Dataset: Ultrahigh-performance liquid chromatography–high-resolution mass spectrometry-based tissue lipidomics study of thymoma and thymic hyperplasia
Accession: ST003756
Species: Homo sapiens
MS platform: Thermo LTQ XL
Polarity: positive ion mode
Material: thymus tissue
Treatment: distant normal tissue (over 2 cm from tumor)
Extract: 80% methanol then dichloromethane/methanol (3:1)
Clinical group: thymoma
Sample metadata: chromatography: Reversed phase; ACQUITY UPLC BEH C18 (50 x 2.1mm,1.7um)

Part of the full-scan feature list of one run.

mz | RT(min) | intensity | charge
222.419 | 17.27 | 6.3e3 | -
196.876 | 17.27 | 5.9e3 | -
907.768 | 17.28 | 4.7e4 | 1
897.727 | 17.28 | 3.0e4 | 1
855.740 | 17.28 | 2.7e4 | 1
198.692 | 17.28 | 1.8e4 | -
923.743 | 17.28 | 1.6e4 | 1
854.793 | 17.28 | 1.3e4 | -
877.152 | 17.28 | 9.5e3 | 2
577.487 | 17.28 | 8.3e3 | -
776.557 | 17.28 | 8.3e3 | 1
946.841 | 17.28 | 7.9e3 | -
871.714 | 17.28 | 7.8e3 | 1
198.684 | 17.28 | 6.7e3 | -
578.481 | 17.28 | 6.1e3 | -
1155.937 | 17.28 | 5.7e3 | -
902.876 | 17.30 | 2.1e4 | 1
904.777 | 17.30 | 1.8e4 | 1
850.841 | 17.30 | 1.8e4 | -
881.825 | 17.30 | 1.4e4 | -
429.290 | 17.30 | 1.2e4 | -
369.351 | 17.30 | 6.8e3 | -
934.866 | 17.30 | 6.7e3 | -
198.698 | 17.30 | 6.6e3 | -
858.788 | 17.31 | 2.9e4 | 1
827.778 | 17.31 | 2.2e4 | -
283.741 | 17.31 | 2.1e4 | -
876.873 | 17.31 | 1.5e4 | -
794.753 | 17.31 | 1.3e4 | -
884.803 | 17.31 | 1.1e4 | -
315.398 | 17.31 | 6.9e3 | -
832.773 | 17.33 | 1.5e4 | 1
924.798 | 17.33 | 6.0e3 | -
980.860 | 17.34 | 1.2e4 | 1
572.254 | 17.34 | 1.1e4 | -
1154.946 | 17.34 | 1.0e4 | -
886.820 | 17.34 | 8.9e3 | -
198.694 | 17.34 | 7.8e3 | -
1110.878 | 17.34 | 6.7e3 | 1
954.845 | 17.38 | 6.0e4 | -
982.876 | 17.38 | 1.3e4 | 1
834.788 | 17.38 | 9.0e3 | -
746.679 | 17.38 | 8.5e3 | 1
916.830 | 17.39 | 5.2e4 | 1
944.860 | 17.39 | 1.7e4 | 1
478.291 | 17.39 | 1.7e4 | 1
927.819 | 17.39 | 9.9e3 | -
860.804 | 17.39 | 9.8e3 | -
700.525 | 17.39 | 6.0e3 | -
857.754 | 17.46 | 2.1e4 | 1
504.306 | 17.46 | 1.3e4 | 1
873.727 | 17.46 | 6.9e3 | 1
908.863 | 17.47 | 8.6e3 | 1
526.290 | 17.49 | 2.2e4 | 1
103.429 | 17.51 | 2.9e4 | -
957.863 | 17.51 | 2.1e4 | -
103.540 | 17.51 | 1.5e4 | 3
103.653 | 17.52 | 6.7e4 | -
103.764 | 17.52 | 3.7e4 | -
909.784 | 17.52 | 3.3e4 | 1
905.868 | 17.52 | 1.8e4 | 1
925.758 | 17.52 | 1.4e4 | 1
984.892 | 17.52 | 9.8e3 | 1
1130.940 | 17.52 | 9.4e3 | 1
935.798 | 17.52 | 5.8e3 | 1
100.762 | 17.54 | 7.4e4 | -
778.572 | 17.54 | 1.4e4 | 1
883.770 | 17.56 | 2.8e4 | 1
1104.925 | 17.56 | 1.5e4 | 1
860.804 | 17.56 | 1.2e4 | 1
899.744 | 17.56 | 8.0e3 | -
961.894 | 17.56 | 5.9e3 | -
496.337 | 17.57 | 9.0e3 | -
196.799 | 17.59 | 1.1e4 | -
886.819 | 17.59 | 7.7e3 | 1
454.291 | 17.61 | 8.1e3 | -
116.143 | 17.62 | 6.7e4 | -
702.541 | 17.62 | 5.0e4 | 1
728.556 | 17.62 | 1.4e4 | 1
888.835 | 17.62 | 6.0e3 | 1
866.815 | 17.64 | 2.8e4 | -
862.820 | 17.64 | 9.6e3 | 1
836.803 | 17.66 | 8.6e3 | 1
892.830 | 17.67 | 5.6e4 | 1
918.844 | 17.67 | 2.8e4 | 1
920.860 | 17.67 | 2.1e4 | 1
946.876 | 17.67 | 1.3e4 | -
890.850 | 17.67 | 5.8e3 | 1
100.986 | 17.71 | 2.0e4 | -
885.785 | 17.71 | 1.4e4 | 1
101.098 | 17.71 | 9.1e3 | -
780.586 | 17.74 | 7.1e3 | 1
986.907 | 17.76 | 1.2e4 | 1
960.892 | 17.78 | 5.1e4 | 1
100.762 | 17.81 | 3.0e4 | -
100.874 | 17.81 | 1.6e4 | -
103.877 | 17.81 | 1.3e4 | -
911.800 | 17.81 | 1.1e4 | 1
504.511 | 17.86 | 8.9e3 | 1
